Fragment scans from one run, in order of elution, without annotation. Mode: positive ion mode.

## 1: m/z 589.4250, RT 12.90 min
(123.070 42);
(184.898 53);
(198.139 45);
(226.948 51);
(244.015 37);
(253.175 49);
(275.214 55);
(291.223 51);
(358.224 51);
(389.336 42);
(405.704 37);
(415.237 40);
(422.717 35);
(451.064 42);
(455.314 40);
(458.266 37);
(459.776 49);
(485.348 37);
(515.284 39);
(515.673 37);
(523.266 46);
(527.413 38);
(534.375 47);
(556.373 49);
(556.838 48);
(582.373 50);
(587.555 74);
(589.427 999)

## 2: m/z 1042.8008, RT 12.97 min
(140.086 91);
(158.968 93);
(176.146 79);
(226.951 999);
(227.950 275);
(228.187 73);
(266.979 97);
(299.018 81);
(357.151 83);
(362.926 435);
(364.938 95);
(367.238 83);
(385.938 77);
(399.217 119);
(410.363 89);
(428.938 93);
(430.914 332);
(433.882 89);
(465.211 87);
(498.896 138);
(509.135 77);
(530.378 79);
(566.894 97);
(588.194 91);
(771.781 103);
(849.420 73);
(974.789 75);
(1040.770 73)

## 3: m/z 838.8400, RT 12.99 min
(98.104 77);
(158.963 257);
(171.178 89);
(179.119 89);
(189.125 84);
(226.950 999);
(227.954 122);
(229.944 81);
(242.931 70);
(253.888 75);
(265.968 101);
(294.937 202);
(320.884 69);
(343.842 67);
(362.926 334);
(364.923 98);
(371.162 79);
(418.158 67);
(430.910 278);
(431.337 79);
(498.902 69);
(519.312 67);
(569.358 79);
(702.829 108);
(721.365 69);
(777.604 74);
(799.102 69);
(836.770 74)

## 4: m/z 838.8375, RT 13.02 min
(136.014 65);
(158.962 305);
(163.058 71);
(174.933 53);
(174.954 55);
(219.962 55);
(225.221 54);
(226.896 64);
(226.950 999);
(227.948 64);
(294.929 61);
(295.939 57);
(356.155 69);
(362.842 55);
(362.925 290);
(363.931 57);
(367.074 54);
(372.170 55);
(405.203 75);
(429.231 57);
(430.918 144);
(431.895 55);
(498.905 87);
(502.867 71);
(565.100 67);
(730.959 58);
(743.415 67);
(793.843 62)

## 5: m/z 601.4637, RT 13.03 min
(128.952 57);
(158.966 81);
(169.106 99);
(180.978 64);
(184.876 71);
(198.969 81);
(214.984 77);
(218.121 61);
(226.946 202);
(246.083 56);
(251.155 54);
(294.954 56);
(299.173 76);
(366.906 66);
(369.220 71);
(388.833 66);
(398.095 66);
(400.262 54);
(427.501 72);
(439.147 66);
(463.200 61);
(471.409 56);
(531.401 57);
(562.350 54);
(598.403 81);
(599.348 61);
(599.416 69);
(601.459 999)

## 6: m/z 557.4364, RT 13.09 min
(128.948 74);
(129.987 115);
(159.960 108);
(163.043 117);
(216.935 101);
(241.924 74);
(282.178 72);
(301.215 74);
(302.210 70);
(303.208 77);
(311.284 88);
(366.167 106);
(411.283 92);
(430.250 83);
(437.185 74);
(517.513 92);
(525.212 77);
(551.930 74);
(554.875 77);
(555.382 97);
(555.417 79);
(555.837 99);
(555.869 85);
(557.435 999)

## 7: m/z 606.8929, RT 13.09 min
(106.949 155);
(115.025 161);
(158.960 155);
(174.933 121);
(199.939 138);
(200.953 484);
(212.990 195);
(226.949 141);
(267.955 124);
(301.211 178);
(336.931 135);
(355.076 151);
(371.165 121);
(409.155 128);
(437.201 175);
(455.547 131);
(465.349 151);
(466.319 148);
(514.182 128);
(519.444 124);
(534.567 151);
(546.966 148);
(574.865 124);
(582.267 202);
(604.157 124);
(604.448 397);
(604.520 165);
(606.894 999)

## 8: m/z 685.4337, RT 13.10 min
(121.058 92);
(209.029 83);
(269.012 72);
(297.273 85);
(301.206 79);
(303.222 67);
(305.148 83);
(320.862 67);
(324.319 81);
(338.925 76);
(342.024 67);
(343.978 79);
(344.791 83);
(359.004 65);
(360.032 70);
(388.119 90);
(395.363 72);
(411.198 69);
(415.200 70);
(429.198 72);
(480.166 83);
(545.022 79);
(553.128 78);
(560.374 78);
(650.409 65);
(650.894 87);
(664.151 69);
(685.431 999)

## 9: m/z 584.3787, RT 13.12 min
(107.965 65);
(132.977 73);
(135.000 58);
(149.100 78);
(158.962 67);
(166.092 109);
(226.950 158);
(243.947 78);
(265.963 65);
(301.208 81);
(316.298 70);
(362.930 89);
(478.820 62);
(491.026 81);
(517.387 70);
(520.770 68);
(525.331 70);
(540.188 65);
(548.290 67);
(548.355 70);
(555.364 63);
(559.038 62);
(566.403 75);
(567.261 60);
(582.378 122);
(582.432 68);
(582.873 89);
(584.382 999)

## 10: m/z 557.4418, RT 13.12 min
(158.965 206);
(236.148 164);
(243.944 193);
(263.814 134);
(301.210 579);
(302.221 160);
(303.174 143);
(304.919 155);
(387.877 235);
(447.302 134);
(456.096 201);
(459.964 176);
(470.438 139);
(474.392 185);
(488.374 193);
(489.422 143);
(497.823 176);
(498.441 139);
(514.413 201);
(522.716 143);
(541.511 139);
(544.090 147);
(551.768 168);
(552.357 197);
(555.467 160);
(555.851 189);
(557.437 999)

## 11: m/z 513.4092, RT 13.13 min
(128.961 143);
(144.981 109);
(196.088 131);
(258.139 101);
(301.215 182);
(352.312 123);
(386.181 95);
(396.211 92);
(416.187 120);
(416.357 137);
(443.345 98);
(490.201 106);
(493.923 101);
(511.456 101);
(511.818 123);
(513.412 999)

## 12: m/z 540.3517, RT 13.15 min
(117.056 75);
(130.990 65);
(135.009 79);
(163.140 65);
(181.077 65);
(184.157 83);
(197.977 111);
(200.956 166);
(226.943 91);
(265.967 172);
(268.934 71);
(273.822 93);
(284.295 91);
(291.879 87);
(336.950 103);
(361.263 75);
(372.233 67);
(409.250 117);
(410.263 65);
(452.287 103);
(458.130 71);
(470.062 69);
(537.692 93);
(538.325 71);
(538.362 105);
(538.396 67);
(538.463 83);
(540.356 999)

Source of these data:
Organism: Psychotria hoffmannseggiana
Instrument: impact
Preparation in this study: Plant extracts analysed at 10x, 20x or 100x dilution by LC-MS/MS on a Bruker impact QTOF.
Dose: 100x dilution
Material: plant extract
Study: Psychotria Plant Extracts
